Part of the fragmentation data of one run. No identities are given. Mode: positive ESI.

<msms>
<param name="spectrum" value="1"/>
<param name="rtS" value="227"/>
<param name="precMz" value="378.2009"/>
<Mz>108.0423 118.0870 120.0807 121.1029 165.1138 176.0671 184.0753 238.0841 270.1113 272.1680 294.0569 342.1176 360.1501 378.1986</Mz>
<intensity>8 8 17 8 8 8 12 9 12 10 10 9 10 100</intensity>
</msms>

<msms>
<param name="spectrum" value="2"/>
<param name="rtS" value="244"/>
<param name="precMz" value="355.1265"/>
<Mz>119.0834 129.0688 145.0650 157.1025 183.1053 201.1329 228.0771 233.1174 236.1591 269.0671 319.1164 323.0998 324.6736 355.1293</Mz>
<intensity>18 15 20 19 18 15 17 16 17 15 19 100 18 92</intensity>
</msms>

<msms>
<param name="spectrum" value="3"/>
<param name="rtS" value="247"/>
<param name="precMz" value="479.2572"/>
<Mz>149.0972 166.0873 169.1316 182.0871 213.0853 340.1887 345.1487 368.1916 371.4148 417.1764 418.1831 425.2404 426.2450 434.2126</Mz>
<intensity>45 83 41 43 52 78 55 41 41 100 53 89 46 81</intensity>
</msms>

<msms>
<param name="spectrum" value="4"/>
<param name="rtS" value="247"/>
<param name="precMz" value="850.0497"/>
<Mz>84.0815 86.0954 102.0564 136.0788 149.9341 217.0936 235.1151 275.0979 756.3730 808.0009 809.0099 831.1644 832.7863 842.1224</Mz>
<intensity>12 15 12 15 12 13 12 11 12 100 17 11 15 11</intensity>
</msms>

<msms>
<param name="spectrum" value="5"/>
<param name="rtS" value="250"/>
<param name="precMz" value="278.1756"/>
<Mz>93.8777 123.0156 123.1175 165.0909 166.0904 186.0888 196.1386 214.1021 217.1227 220.0459 232.1669 257.0331 261.1628 278.1776</Mz>
<intensity>36 36 30 84 39 38 34 50 33 28 100 33 36 97</intensity>
</msms>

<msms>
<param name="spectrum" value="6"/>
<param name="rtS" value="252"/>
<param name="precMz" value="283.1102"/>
<Mz>112.8978 119.0956 121.0048 147.0514 165.0530 179.2331 223.1008 225.1427 241.0807 241.1086 264.0544 268.9818 281.0552 283.1061</Mz>
<intensity>23 28 20 29 100 22 39 24 33 20 26 39 22 29</intensity>
</msms>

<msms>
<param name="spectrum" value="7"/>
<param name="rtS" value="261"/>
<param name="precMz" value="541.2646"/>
<Mz>179.0276 184.0739 227.1458 250.9339 299.1293 329.2106 347.2210 363.1797 365.2298 366.2264 401.2929 498.4812 507.4997 538.6984</Mz>
<intensity>20 31 20 20 19 43 90 21 100 24 23 22 47 22</intensity>
</msms>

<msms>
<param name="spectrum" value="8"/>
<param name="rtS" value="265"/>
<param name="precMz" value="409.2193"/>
<Mz>111.1207 145.0481 177.1294 201.0436 202.1094 224.0446 260.1250 280.1167 291.0544 312.0316 373.2048 387.1935 407.2065 409.2183</Mz>
<intensity>7 6 8 7 7 7 7 7 10 6 10 10 11 100</intensity>
</msms>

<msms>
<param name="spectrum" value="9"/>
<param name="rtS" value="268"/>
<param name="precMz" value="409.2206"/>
<Mz>83.0531 119.0018 119.0852 157.0883 158.1094 172.9922 179.0785 213.1014 316.1585 327.1237 390.7446 395.1785 407.1946 409.2229</Mz>
<intensity>13 12 16 15 15 12 19 14 13 13 12 15 17 100</intensity>
</msms>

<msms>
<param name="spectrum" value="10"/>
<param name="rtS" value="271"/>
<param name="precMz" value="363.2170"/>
<Mz>119.0840 121.0663 135.0770 163.1108 183.0826 223.1458 226.1315 327.1944 329.1782 333.1444 343.1113 343.1979 361.1988 363.2213</Mz>
<intensity>16 17 12 32 13 11 10 24 10 10 9 10 100 79</intensity>
</msms>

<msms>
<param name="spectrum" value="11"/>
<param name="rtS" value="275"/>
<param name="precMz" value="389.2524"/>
<Mz>115.0546 133.0654 136.0472 157.0576 182.9596 191.1059 217.1893 239.0555 246.0954 279.1762 319.1782 371.1862 387.1789 389.2528</Mz>
<intensity>5 5 5 6 4 7 8 5 8 6 5 5 8 100</intensity>
</msms>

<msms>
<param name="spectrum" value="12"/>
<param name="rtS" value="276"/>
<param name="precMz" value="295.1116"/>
<Mz>98.9848 134.0958 145.0615 192.0860 194.0786 197.0883 213.0770 216.1284 217.0510 217.1095 257.1091 275.2710 277.1451 295.1123</Mz>
<intensity>6 17 9 22 6 6 7 7 6 8 8 6 7 100</intensity>
</msms>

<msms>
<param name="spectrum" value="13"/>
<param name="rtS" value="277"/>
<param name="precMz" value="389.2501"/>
<Mz>91.0600 99.0803 117.0676 123.1171 124.0862 155.0837 161.0972 163.7970 201.1273 214.1785 287.0816 312.9726 373.1841 389.2506</Mz>
<intensity>5 5 7 9 5 6 5 6 6 6 6 5 9 100</intensity>
</msms>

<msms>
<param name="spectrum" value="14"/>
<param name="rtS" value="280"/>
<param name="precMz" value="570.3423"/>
<Mz>104.1078 158.0190 166.0880 184.0742 305.0661 382.2415 412.2119 442.0933 452.2440 535.3217 539.1172 552.3234 568.3271 570.3392</Mz>
<intensity>40 9 10 100 15 8 13 12 9 12 8 13 18 84</intensity>
</msms>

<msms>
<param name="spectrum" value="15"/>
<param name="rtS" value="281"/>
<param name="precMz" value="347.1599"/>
<Mz>115.0365 139.0779 174.0909 188.0700 191.0800 215.1202 216.1088 231.1134 269.1319 297.1237 301.1596 315.1305 329.1493 347.1649</Mz>
<intensity>27 21 39 39 100 79 26 31 32 21 20 40 41 90</intensity>
</msms>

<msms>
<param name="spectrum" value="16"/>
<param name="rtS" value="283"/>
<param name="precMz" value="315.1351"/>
<Mz>83.0880 94.0326 121.1033 155.0861 185.0905 185.1270 195.1174 211.1042 228.1180 287.1313 297.1202 299.1321 309.1259 315.1393</Mz>
<intensity>39 59 27 35 34 33 39 31 29 33 30 54 26 100</intensity>
</msms>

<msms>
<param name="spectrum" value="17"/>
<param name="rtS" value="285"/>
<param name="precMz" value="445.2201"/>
<Mz>86.0986 109.1017 129.0560 184.0724 201.0482 212.0600 258.9807 273.1084 277.0992 313.1041 324.1251 443.2061 443.2342 445.2226</Mz>
<intensity>10 17 19 11 12 12 10 12 10 10 12 18 12 100</intensity>
</msms>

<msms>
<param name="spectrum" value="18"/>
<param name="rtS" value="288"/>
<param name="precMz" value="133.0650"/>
<Mz>79.0553 81.0692 86.0975 105.0688 127.9768 133.0656</Mz>
<intensity>4 3 14 25 1 100</intensity>
</msms>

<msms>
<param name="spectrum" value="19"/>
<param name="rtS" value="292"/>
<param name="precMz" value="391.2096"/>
<Mz>86.0949 93.0709 177.0900 195.1024 207.1024 223.1483 230.1277 253.1352 283.1503 284.1613 329.1987 373.2056 389.1934 391.2080</Mz>
<intensity>5 6 6 5 7 5 6 6 14 5 6 7 16 100</intensity>
</msms>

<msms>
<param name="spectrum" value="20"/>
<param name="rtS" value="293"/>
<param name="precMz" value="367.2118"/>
<Mz>121.0677 149.0632 151.0745 151.1135 153.1339 171.0118 179.0698 179.1474 243.0574 285.1835 313.1723 314.1869 349.2006 367.2127</Mz>
<intensity>31 41 31 31 26 25 31 28 31 26 28 27 34 100</intensity>
</msms>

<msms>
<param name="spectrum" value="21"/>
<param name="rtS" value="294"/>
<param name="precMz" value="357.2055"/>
<Mz>91.0559 115.0566 161.0984 185.1441 198.1867 223.0765 223.1397 243.0581 249.1504 271.2037 286.1559 317.2071 321.1988 357.2085</Mz>
<intensity>25 14 14 14 15 20 16 18 13 17 17 16 17 100</intensity>
</msms>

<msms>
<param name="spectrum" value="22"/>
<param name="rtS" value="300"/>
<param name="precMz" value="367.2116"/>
<Mz>110.0764 120.0791 137.1302 167.0744 175.0797 185.0988 193.0829 193.1192 233.1196 309.1198 313.1765 348.1835 365.2077 367.2094</Mz>
<intensity>39 23 36 25 32 21 23 20 31 21 27 35 32 100</intensity>
</msms>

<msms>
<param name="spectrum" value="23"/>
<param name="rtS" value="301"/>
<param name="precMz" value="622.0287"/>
<Mz>184.0739 204.9699 227.9253 245.9368 246.9180 290.9261 311.9471 475.9945 477.9825 540.0057 558.0229 619.3436 620.3571 622.0286</Mz>
<intensity>11 2 3 2 3 2 2 2 3 7 3 2 3 100</intensity>
</msms>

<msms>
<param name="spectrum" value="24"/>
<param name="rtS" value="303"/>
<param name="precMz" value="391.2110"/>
<Mz>97.0643 105.0712 107.0468 109.0659 113.0611 153.0900 157.1060 159.0805 165.0874 187.1145 237.1283 243.1454 389.1846 391.2086</Mz>
<intensity>22 22 29 17 19 26 20 28 18 20 21 18 27 100</intensity>
</msms>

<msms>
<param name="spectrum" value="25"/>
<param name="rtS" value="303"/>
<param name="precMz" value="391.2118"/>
<Mz>81.0713 93.0705 117.0707 132.0525 133.0634 133.1041 147.0449 149.0984 161.0977 171.1215 199.1114 375.2202 389.1976 391.2083</Mz>
<intensity>23 35 21 32 24 45 31 24 24 28 28 40 34 100</intensity>
</msms>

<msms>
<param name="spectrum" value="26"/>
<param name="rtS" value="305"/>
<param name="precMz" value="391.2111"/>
<Mz>81.0695 93.0692 107.0830 117.0675 121.0650 128.0606 153.1253 177.1270 181.0856 233.1283 250.1530 357.2098 373.2025 391.2144</Mz>
<intensity>16 11 21 21 12 11 13 10 11 10 12 11 18 100</intensity>
</msms>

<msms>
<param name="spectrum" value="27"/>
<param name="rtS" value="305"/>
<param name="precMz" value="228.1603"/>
<Mz>80.9477 97.0579 127.0762 132.0606 141.0921 154.0867 165.1288 172.0989 178.0410 181.1311 205.9967 209.1132 225.0454 228.1600</Mz>
<intensity>8 9 8 10 11 14 12 27 8 10 9 9 11 100</intensity>
</msms>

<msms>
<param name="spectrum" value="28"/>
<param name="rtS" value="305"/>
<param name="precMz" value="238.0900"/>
<Mz>131.0037 163.0768 163.1125 167.1151 176.0172 176.9788 177.0243 179.0704 204.0451 205.0526 218.1243 220.0803 221.0779 238.0904</Mz>
<intensity>6 15 7 6 6 6 14 6 30 21 6 96 20 100</intensity>
</msms>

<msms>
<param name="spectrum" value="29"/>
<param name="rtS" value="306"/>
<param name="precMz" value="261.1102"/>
<Mz>81.0356 109.0335 116.0714 120.0867 145.0988 147.1176 150.0136 151.0509 156.0816 191.0220 200.0756 232.1019 235.0361 261.1123</Mz>
<intensity>8 7 9 8 7 9 9 8 15 8 9 7 7 100</intensity>
</msms>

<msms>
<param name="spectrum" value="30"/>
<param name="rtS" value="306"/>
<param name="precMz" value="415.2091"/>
<Mz>79.0526 81.0503 97.0638 117.0698 141.0689 142.9417 181.0881 185.0864 247.1230 334.2014 391.1451 397.1902 413.2077 415.2068</Mz>
<intensity>10 10 10 14 14 10 10 11 10 14 12 11 23 100</intensity>
</msms>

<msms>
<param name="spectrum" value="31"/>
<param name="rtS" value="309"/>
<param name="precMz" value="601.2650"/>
<Mz>86.0967 104.1058 184.0734 185.0765 212.1296 254.1167 271.1431 285.1266 297.1292 299.1387 300.1442 303.1359 564.3109 582.3163</Mz>
<intensity>10 13 39 6 6 5 12 8 7 100 22 16 9 9</intensity>
</msms>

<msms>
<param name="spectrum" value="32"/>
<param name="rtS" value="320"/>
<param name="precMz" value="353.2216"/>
<Mz>81.0678 107.0478 107.0820 111.0388 127.0718 129.0501 131.0804 159.0783 169.0950 189.1273 251.1214 275.1940 317.2032 353.2219</Mz>
<intensity>76 100 55 35 37 38 39 38 45 38 100 53 78 64</intensity>
</msms>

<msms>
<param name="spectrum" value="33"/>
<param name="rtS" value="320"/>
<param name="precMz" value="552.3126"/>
<Mz>86.0944 89.0555 104.1043 124.9949 184.0688 185.0717 197.1633 331.1864 534.3030 535.3116 552.3130</Mz>
<intensity>12 4 37 13 100 4 5 5 12 10 71</intensity>
</msms>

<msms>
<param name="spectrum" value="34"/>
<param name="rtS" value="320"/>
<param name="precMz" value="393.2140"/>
<Mz>84.0786 86.0946 109.0953 161.0961 163.0735 167.0070 167.0793 191.0679 209.0747 293.1120 303.0761 391.1999 391.2776 393.2161</Mz>
<intensity>10 8 8 8 10 9 8 16 14 12 8 69 9 100</intensity>
</msms>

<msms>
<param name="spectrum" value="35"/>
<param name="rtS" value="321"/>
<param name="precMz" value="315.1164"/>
<Mz>105.0624 141.0556 144.0735 174.0783 213.0890 215.1040 227.1022 231.0961 241.0851 241.1212 243.1015 255.1018 297.1047 315.1164</Mz>
<intensity>4 4 4 6 6 5 4 5 3 4 8 5 4 100</intensity>
</msms>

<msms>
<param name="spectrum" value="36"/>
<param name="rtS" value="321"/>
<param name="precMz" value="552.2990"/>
<Mz>104.1010 120.0715 124.9923 184.0638 185.0648 195.0741 534.2863 535.2933 552.2979</Mz>
<intensity>28 4 8 100 10 5 27 13 83</intensity>
</msms>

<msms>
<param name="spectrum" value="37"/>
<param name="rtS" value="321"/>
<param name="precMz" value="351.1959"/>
<Mz>91.0501 107.0484 133.0592 147.1110 153.1151 159.0729 166.0827 167.0594 251.1141 317.1933 333.1873 334.1848 349.1744 351.1991</Mz>
<intensity>40 30 32 25 29 35 30 29 100 35 39 24 55 33</intensity>
</msms>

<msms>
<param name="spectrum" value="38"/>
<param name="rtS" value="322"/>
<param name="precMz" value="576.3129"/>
<Mz>86.0945 104.1040 124.9961 184.0680 185.0697 408.1691 409.1677 540.2935 541.2950 558.3043 559.3053 560.3140 574.2937 576.3157</Mz>
<intensity>8 41 6 100 6 31 7 84 22 55 19 6 7 5</intensity>
</msms>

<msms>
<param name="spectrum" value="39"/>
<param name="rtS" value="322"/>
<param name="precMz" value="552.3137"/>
<Mz>104.1049 124.9958 129.0993 184.0680 534.3022 535.3110 552.3129</Mz>
<intensity>7 7 9 100 7 9 41</intensity>
</msms>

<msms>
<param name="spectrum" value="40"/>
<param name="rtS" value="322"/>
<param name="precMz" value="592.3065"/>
<Mz>104.1040 120.0738 124.9965 172.1128 184.0685 185.0707 280.1134 538.2816 546.3003 556.2921 558.3035 576.3099 590.2949 592.3024</Mz>
<intensity>26 7 16 5 100 11 4 6 7 8 5 5 11 43</intensity>
</msms>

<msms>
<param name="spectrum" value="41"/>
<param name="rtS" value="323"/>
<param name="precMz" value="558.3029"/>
<Mz>86.0931 104.1039 120.0769 124.9975 184.0678 185.0711 240.0904 281.9027 393.1558 408.1719 538.2532 540.2936 541.3021 558.3108</Mz>
<intensity>16 34 15 11 100 14 7 8 7 23 8 18 9 44</intensity>
</msms>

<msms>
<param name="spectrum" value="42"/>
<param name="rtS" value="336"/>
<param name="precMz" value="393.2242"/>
<Mz>80.9503 110.0753 131.0501 149.0984 161.0945 169.0981 183.0329 188.1067 205.0945 248.0440 253.1063 375.2355 391.2053 393.2281</Mz>
<intensity>8 15 8 10 12 9 9 7 9 7 8 9 26 100</intensity>
</msms>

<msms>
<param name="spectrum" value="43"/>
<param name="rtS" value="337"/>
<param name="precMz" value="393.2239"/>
<Mz>86.0991 99.0811 119.0826 131.0853 177.1590 184.0708 190.0948 227.1522 303.1737 306.0873 361.0740 376.2047 391.2039 393.2251</Mz>
<intensity>11 14 23 18 11 17 11 13 14 11 12 11 20 100</intensity>
</msms>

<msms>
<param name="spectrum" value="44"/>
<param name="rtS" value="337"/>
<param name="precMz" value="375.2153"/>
<Mz>79.0537 95.0901 109.0673 119.0879 131.0831 133.0695 139.0738 201.1256 297.0265 324.9445 356.1909 357.2223 373.2005 375.2099</Mz>
<intensity>36 28 30 26 29 30 33 24 30 21 23 24 35 100</intensity>
</msms>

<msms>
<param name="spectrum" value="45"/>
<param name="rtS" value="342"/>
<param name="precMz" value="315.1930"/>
<Mz>109.1004 133.1023 139.0757 149.1333 167.1450 177.1285 193.1574 195.1385 196.1382 255.1172 255.1593 256.1623 257.1628 277.1475</Mz>
<intensity>7 6 8 22 6 7 10 91 9 7 100 14 8 8</intensity>
</msms>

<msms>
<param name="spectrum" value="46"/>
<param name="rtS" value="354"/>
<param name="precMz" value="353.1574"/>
<Mz>91.0545 121.0672 129.0694 137.0992 151.1122 155.0991 157.1037 178.0713 265.1421 269.1836 297.1868 333.2116 334.2032 353.1567</Mz>
<intensity>3 4 4 5 3 3 4 3 3 3 3 3 3 100</intensity>
</msms>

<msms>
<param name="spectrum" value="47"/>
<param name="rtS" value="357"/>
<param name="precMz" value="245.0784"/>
<Mz>83.0856 106.0833 110.9731 128.0727 145.1055 149.9987 158.0754 182.1063 209.1445 223.1069 233.0501 239.0451 245.0767</Mz>
<intensity>8 7 6 8 13 10 5 10 7 11 4 8 100</intensity>
</msms>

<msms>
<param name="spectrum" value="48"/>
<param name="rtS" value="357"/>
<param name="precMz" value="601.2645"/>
<Mz>86.0963 104.1062 125.0003 184.0736 211.1264 271.1426 285.1205 299.1401 300.1435 303.1352 564.3083 566.3269 582.3384 584.3292</Mz>
<intensity>15 41 8 73 7 10 10 100 20 20 7 19 7 12</intensity>
</msms>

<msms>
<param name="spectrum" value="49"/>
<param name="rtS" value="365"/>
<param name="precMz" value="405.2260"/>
<Mz>108.0743 119.0526 145.1057 167.1165 185.0871 189.1278 193.0610 207.1066 209.0777 233.1208 307.2325 403.2180 403.2498 405.2280</Mz>
<intensity>4 4 4 4 4 6 5 5 5 4 5 13 9 100</intensity>
</msms>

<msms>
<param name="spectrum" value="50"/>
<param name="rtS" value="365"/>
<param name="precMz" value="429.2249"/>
<Mz>95.0856 96.9980 138.0925 205.0653 251.1210 275.2142 323.6841 367.1617 373.1454 374.1833 418.2763 427.2118 427.2672 429.2256</Mz>
<intensity>9 7 7 8 7 7 11 7 10 7 8 7 13 100</intensity>
</msms>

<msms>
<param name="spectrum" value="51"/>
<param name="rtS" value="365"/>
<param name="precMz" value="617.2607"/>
<Mz>104.1083 184.0756 212.9157 225.9308 226.9150 245.9371 247.9288 267.9391 285.1279 287.9477 359.2594 477.9914 599.2536 617.2613</Mz>
<intensity>53 57 65 68 48 89 53 55 65 76 62 73 100 99</intensity>
</msms>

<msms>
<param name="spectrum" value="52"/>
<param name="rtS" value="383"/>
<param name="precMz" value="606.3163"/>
<Mz>86.0924 104.1060 184.0749 191.0756 209.1172 423.2531 510.0993 547.1130 547.2364 548.2481 587.2319 603.3745 604.2979 606.3228</Mz>
<intensity>20 51 45 17 26 44 18 17 30 41 16 16 25 100</intensity>
</msms>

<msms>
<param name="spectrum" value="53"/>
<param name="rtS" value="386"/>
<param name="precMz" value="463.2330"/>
<Mz>118.0410 141.0179 159.0303 184.0743 191.1066 192.1178 205.1221 217.1225 245.1530 287.2028 288.2137 367.1400 460.2858 463.2351</Mz>
<intensity>12 25 24 66 62 11 64 20 24 100 15 17 19 68</intensity>
</msms>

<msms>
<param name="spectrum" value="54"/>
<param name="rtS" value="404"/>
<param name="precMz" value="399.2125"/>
<Mz>79.0540 129.0669 146.0012 163.0567 184.0725 191.0284 239.1919 282.0600 293.1072 347.0073 381.1788 388.7626 397.2355 399.2156</Mz>
<intensity>3 4 4 4 5 3 4 3 4 4 4 5 8 100</intensity>
</msms>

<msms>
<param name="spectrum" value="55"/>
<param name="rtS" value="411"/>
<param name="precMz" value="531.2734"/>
<Mz>119.0856 120.0885 133.0643 263.1275 531.2743</Mz>
<intensity>100 10 12 9 9</intensity>
</msms>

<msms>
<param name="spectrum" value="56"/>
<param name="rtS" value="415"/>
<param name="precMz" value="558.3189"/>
<Mz>76.0444 86.0973 104.1071 125.0002 159.1187 184.0732 185.0767 258.1125 316.9656 473.3332 542.3264 544.2961 556.3623 558.3113</Mz>
<intensity>4 4 32 8 5 100 9 5 4 5 5 5 10 57</intensity>
</msms>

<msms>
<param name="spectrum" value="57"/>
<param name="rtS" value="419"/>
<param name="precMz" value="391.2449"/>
<Mz>119.0872 133.1027 141.0684 177.0080 178.0887 184.0753 247.1338 253.1250 280.0667 307.7255 336.1977 375.2134 389.2314 391.2434</Mz>
<intensity>5 3 4 4 4 7 5 5 4 3 3 4 55 100</intensity>
</msms>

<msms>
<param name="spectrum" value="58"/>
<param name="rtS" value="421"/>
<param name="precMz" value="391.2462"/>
<Mz>83.0514 129.0701 131.0838 149.0188 169.0738 179.0933 184.0759 195.1268 313.1499 317.1969 381.4044 389.2280 389.2817 391.2481</Mz>
<intensity>7 9 7 6 7 7 12 6 7 7 7 100 11 62</intensity>
</msms>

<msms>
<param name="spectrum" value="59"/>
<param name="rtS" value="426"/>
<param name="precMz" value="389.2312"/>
<Mz>121.0670 133.0108 133.0615 141.0689 171.1034 197.0747 276.0880 285.0032 345.2146 355.0757 356.0655 373.0872 387.2206 389.2305</Mz>
<intensity>6 6 12 7 6 7 6 13 7 21 8 10 38 100</intensity>
</msms>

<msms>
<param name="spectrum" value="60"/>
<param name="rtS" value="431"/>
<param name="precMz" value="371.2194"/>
<Mz>83.0853 85.0277 117.0715 129.0747 145.0999 157.0997 175.1474 184.0773 199.1690 222.1212 313.2289 355.2646 369.2103 371.2215</Mz>
<intensity>5 11 8 7 6 7 9 8 5 5 9 12 14 100</intensity>
</msms>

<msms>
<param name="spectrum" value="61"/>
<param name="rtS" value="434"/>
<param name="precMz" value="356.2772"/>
<Mz>100.0765 128.0708 129.0736 142.0855 310.2741 311.2753 339.2408 356.2806</Mz>
<intensity>11 78 5 8 17 7 4 100</intensity>
</msms>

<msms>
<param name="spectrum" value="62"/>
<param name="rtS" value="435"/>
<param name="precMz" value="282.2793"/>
<Mz>83.0880 133.1086 157.0150 164.1577 173.0970 225.0398 234.0187 252.2679 263.2435 264.2677 265.0164 265.1378 265.2534 280.1988</Mz>
<intensity>84 77 81 77 84 95 79 86 95 88 84 98 100 79</intensity>
</msms>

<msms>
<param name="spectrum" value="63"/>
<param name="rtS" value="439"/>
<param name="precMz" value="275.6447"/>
<Mz>81.0680 86.0958 102.0555 112.9923 124.9909 158.0375 175.0363 175.0685 184.0716 216.9762 252.9598 256.0044 258.0002 266.7714</Mz>
<intensity>63 44 34 35 33 33 33 38 100 30 34 64 47 50</intensity>
</msms>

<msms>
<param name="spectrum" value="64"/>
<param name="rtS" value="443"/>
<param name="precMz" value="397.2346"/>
<Mz>83.0579 161.1339 184.0768 203.1093 246.9833 255.2463 284.1967 298.2389 303.1572 312.2880 395.2091 395.2731 395.3193 397.2358</Mz>
<intensity>4 5 11 5 4 5 4 6 4 5 9 4 7 100</intensity>
</msms>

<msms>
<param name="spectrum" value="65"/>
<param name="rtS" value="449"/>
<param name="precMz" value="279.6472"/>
<Mz>86.0974 87.0973 93.0746 95.0863 104.1052 118.9210 124.9978 136.1215 136.9312 180.9567 181.0258 184.0737 216.9843 240.0995</Mz>
<intensity>17 9 11 9 20 18 32 10 9 11 24 49 10 100</intensity>
</msms>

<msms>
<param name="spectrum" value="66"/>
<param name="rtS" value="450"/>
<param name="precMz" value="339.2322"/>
<Mz>91.0533 95.0862 117.0701 121.1011 131.0850 141.0709 143.0843 155.0863 169.0989 181.1000 197.1311 211.1447 307.2076 339.2349</Mz>
<intensity>20 22 19 18 24 17 21 20 25 19 19 16 17 100</intensity>
</msms>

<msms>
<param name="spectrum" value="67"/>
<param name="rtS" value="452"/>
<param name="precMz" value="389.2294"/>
<Mz>105.0696 117.0687 129.0621 133.0662 167.0884 171.1173 184.0721 223.0958 263.1083 372.2336 373.2372 387.2126 387.3419 389.2306</Mz>
<intensity>1 2 1 1 1 1 1 2 1 1 3 2 1 100</intensity>
</msms>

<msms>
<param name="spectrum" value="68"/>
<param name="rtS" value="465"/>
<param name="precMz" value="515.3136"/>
<Mz>86.0972 104.1074 124.9989 146.9822 184.0732 240.1000 313.2743 314.2738 459.2473 460.2512 468.3611 512.3638 513.3640 515.3119</Mz>
<intensity>20 47 14 51 100 8 49 6 39 5 12 11 5 37</intensity>
</msms>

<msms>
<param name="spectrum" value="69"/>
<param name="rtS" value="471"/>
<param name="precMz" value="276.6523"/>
<Mz>81.0685 86.0961 97.0998 112.9909 118.9188 121.1037 123.0832 123.1138 149.0119 162.9431 167.0455 184.0733 216.9803 268.1474</Mz>
<intensity>85 51 25 49 41 25 24 34 24 46 42 100 28 36</intensity>
</msms>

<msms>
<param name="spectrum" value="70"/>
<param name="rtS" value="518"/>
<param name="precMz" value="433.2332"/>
<Mz>120.9646 121.1043 123.1180 155.0133 184.0722 195.0035 221.1578 263.2389 265.2529 313.2741 314.2761 337.2732 339.2873 433.2346</Mz>
<intensity>2 3 4 8 5 3 2 4 3 12 4 4 11 100</intensity>
</msms>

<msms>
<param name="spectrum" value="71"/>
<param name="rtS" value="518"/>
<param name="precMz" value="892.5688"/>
<Mz>184.0737 310.3097 341.3065 342.3097 464.3163 465.3226 482.3255 483.3275 484.3346 546.3552</Mz>
<intensity>26 10 44 6 13 4 100 23 5 7</intensity>
</msms>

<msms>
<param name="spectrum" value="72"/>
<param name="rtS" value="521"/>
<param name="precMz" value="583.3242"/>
<Mz>104.1055 125.0008 155.0101 184.0737 267.2766 317.0639 341.3071 342.3143 421.2676 565.3113 566.3137 580.3967 581.3994 583.3212</Mz>
<intensity>8 11 34 100 7 10 29 14 10 7 6 42 28 7</intensity>
</msms>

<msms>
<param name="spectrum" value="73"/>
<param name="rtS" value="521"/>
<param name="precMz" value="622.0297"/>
<Mz>124.9993 151.0772 184.0739 186.9653 245.9386 341.3051 393.9737 415.9765 443.2546 477.9861 486.7817 540.0056 620.3900 622.0295</Mz>
<intensity>7 6 100 6 6 6 6 8 6 8 6 14 29 96</intensity>
</msms>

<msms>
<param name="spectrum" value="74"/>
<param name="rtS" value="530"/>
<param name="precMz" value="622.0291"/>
<Mz>125.9919 184.0731 185.0781 195.1086 208.9654 229.9248 254.9293 265.0085 265.9458 269.9377 331.9481 455.9768 540.0007 622.0304</Mz>
<intensity>3 51 5 2 3 4 3 3 3 3 4 3 5 100</intensity>
</msms>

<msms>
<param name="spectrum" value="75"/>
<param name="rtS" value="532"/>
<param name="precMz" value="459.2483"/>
<Mz>93.0693 120.9670 123.1179 136.9294 161.1356 165.0933 184.0738 195.0023 221.1946 339.2901 379.2758 441.2292 457.3124 459.2492</Mz>
<intensity>5 8 3 3 3 14 12 4 3 19 4 5 4 100</intensity>
</msms>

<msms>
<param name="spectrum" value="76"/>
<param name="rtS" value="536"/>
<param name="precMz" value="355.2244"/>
<Mz>79.0539 84.0818 95.0853 119.0862 129.0812 131.0851 137.1307 162.1353 171.1141 171.1445 184.0800 293.2573 353.3222 355.2252</Mz>
<intensity>4 3 4 6 3 5 3 3 3 3 6 3 3 100</intensity>
</msms>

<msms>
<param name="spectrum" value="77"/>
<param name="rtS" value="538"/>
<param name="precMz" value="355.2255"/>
<Mz>109.1014 124.9955 167.0684 237.1672 283.2079 292.6774 293.1869 303.6806 315.2361 317.2486 323.2631 324.7119 353.2113 355.2280</Mz>
<intensity>7 9 7 7 8 10 7 8 9 6 6 7 13 100</intensity>
</msms>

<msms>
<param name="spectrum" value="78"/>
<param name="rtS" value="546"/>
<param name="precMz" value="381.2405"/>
<Mz>104.1076 149.0607 173.0995 181.0867 184.1131 197.1326 211.1545 221.1253 234.1473 257.0710 291.2141 345.2579 364.2747 381.2411</Mz>
<intensity>7 4 4 6 4 4 4 5 4 4 5 5 5 100</intensity>
</msms>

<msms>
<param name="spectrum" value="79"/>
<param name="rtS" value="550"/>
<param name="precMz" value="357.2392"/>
<Mz>79.0551 81.0697 93.0700 95.0841 131.0861 158.9988 161.1336 184.0739 217.1961 249.1870 341.2507 355.2759 355.2960 357.2380</Mz>
<intensity>15 13 10 10 12 10 12 14 10 10 10 21 19 100</intensity>
</msms>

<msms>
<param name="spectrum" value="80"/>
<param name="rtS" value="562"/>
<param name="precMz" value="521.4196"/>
<Mz>86.0963 104.1073 124.9991 184.0737 279.2310 341.3064 347.2968 506.3565 521.4219</Mz>
<intensity>5 26 15 100 4 5 8 5 37</intensity>
</msms>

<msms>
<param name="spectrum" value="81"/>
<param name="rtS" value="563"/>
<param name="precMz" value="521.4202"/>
<Mz>86.0955 104.1069 125.0003 184.0736 185.0771 341.3088 506.3595 521.4179</Mz>
<intensity>5 30 10 100 5 4 5 16</intensity>
</msms>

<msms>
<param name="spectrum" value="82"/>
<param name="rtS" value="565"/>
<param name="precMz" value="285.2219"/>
<Mz>129.0711 130.0715 131.0879 141.0692 143.0899 145.1004 155.0850 157.1011 171.1147 173.0910 183.1171 215.1764 267.2182 285.2236</Mz>
<intensity>23 15 23 13 11 26 14 20 9 8 20 8 21 100</intensity>
</msms>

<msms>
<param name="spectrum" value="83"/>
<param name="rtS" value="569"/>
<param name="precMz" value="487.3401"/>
<Mz>95.0840 184.0744 291.2321 319.2658 341.1822 347.2604 413.3432 414.3441 431.3517 432.3569 449.3680 467.3724 485.3271 487.3405</Mz>
<intensity>6 33 7 15 7 9 15 6 17 9 10 18 17 100</intensity>
</msms>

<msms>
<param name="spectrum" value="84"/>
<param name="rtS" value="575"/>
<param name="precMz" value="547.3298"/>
<Mz>184.0737 263.0465 264.0498 319.1086 320.1138 375.1724 376.1774 377.1833 431.2342 432.2390 487.2978 488.3005 509.2806</Mz>
<intensity>12 58 8 46 9 100 23 4 47 12 94 37 9</intensity>
</msms>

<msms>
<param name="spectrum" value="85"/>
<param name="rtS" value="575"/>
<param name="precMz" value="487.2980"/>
<Mz>165.0677 184.0723 263.0465 281.2511 299.2586 319.1105 320.1173 375.1730 376.1746 431.2386 432.2351 485.3243 487.3024</Mz>
<intensity>5 24 78 8 12 61 11 95 25 100 24 12 50</intensity>
</msms>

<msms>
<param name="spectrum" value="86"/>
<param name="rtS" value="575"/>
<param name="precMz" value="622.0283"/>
<Mz>124.9996 184.0736 185.0765 619.4818 620.4891 622.0286</Mz>
<intensity>8 100 6 12 5 24</intensity>
</msms>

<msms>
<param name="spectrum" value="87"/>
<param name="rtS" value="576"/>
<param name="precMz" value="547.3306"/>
<Mz>184.0736 263.0469 319.1096 320.1133 375.1723 376.1765 431.2358 432.2379 487.2984 488.3013 489.3021 509.2788</Mz>
<intensity>9 27 22 4 59 13 35 12 100 30 6 5</intensity>
</msms>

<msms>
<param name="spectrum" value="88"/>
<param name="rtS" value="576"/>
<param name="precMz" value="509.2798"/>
<Mz>87.0533 104.1080 184.0720 227.1244 279.2338 339.2526 340.2524 368.3499 453.2119 457.3719 489.3039 506.3396 507.3654 509.2806</Mz>
<intensity>2 7 9 4 2 18 4 4 6 4 2 5 43 100</intensity>
</msms>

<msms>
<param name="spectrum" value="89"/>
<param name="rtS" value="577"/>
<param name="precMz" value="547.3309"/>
<Mz>104.1076 124.9999 184.0740 263.0468 264.0515 319.1094 320.1126 375.1726 376.1738 431.2367 432.2430 487.2986 488.3009 509.2833</Mz>
<intensity>16 8 51 57 8 43 9 94 23 39 7 100 42 8</intensity>
</msms>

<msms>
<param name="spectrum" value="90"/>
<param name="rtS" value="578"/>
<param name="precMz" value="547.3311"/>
<Mz>104.1072 124.9990 184.0741 263.0472 264.0498 319.1101 375.1719 376.1754 431.2368 432.2385 487.2980 488.3022 509.2797 534.3943</Mz>
<intensity>38 12 100 52 7 39 80 27 36 9 97 36 7 7</intensity>
</msms>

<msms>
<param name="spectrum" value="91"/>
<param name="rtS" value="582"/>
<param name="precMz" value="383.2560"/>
<Mz>131.0882 155.0870 157.1028 171.1155 173.1318 174.1268 179.0676 180.9547 184.0745 343.2643 360.2475 381.2337 381.2638 383.2573</Mz>
<intensity>5 5 6 4 7 8 4 5 8 7 4 7 8 100</intensity>
</msms>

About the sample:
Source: Homo sapiens
Acquired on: maXis 4G
Preparation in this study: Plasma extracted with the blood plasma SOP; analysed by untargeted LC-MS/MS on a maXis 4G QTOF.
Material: blood plasma
Clinical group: healthy
Title: Nobel twin study blood plasma
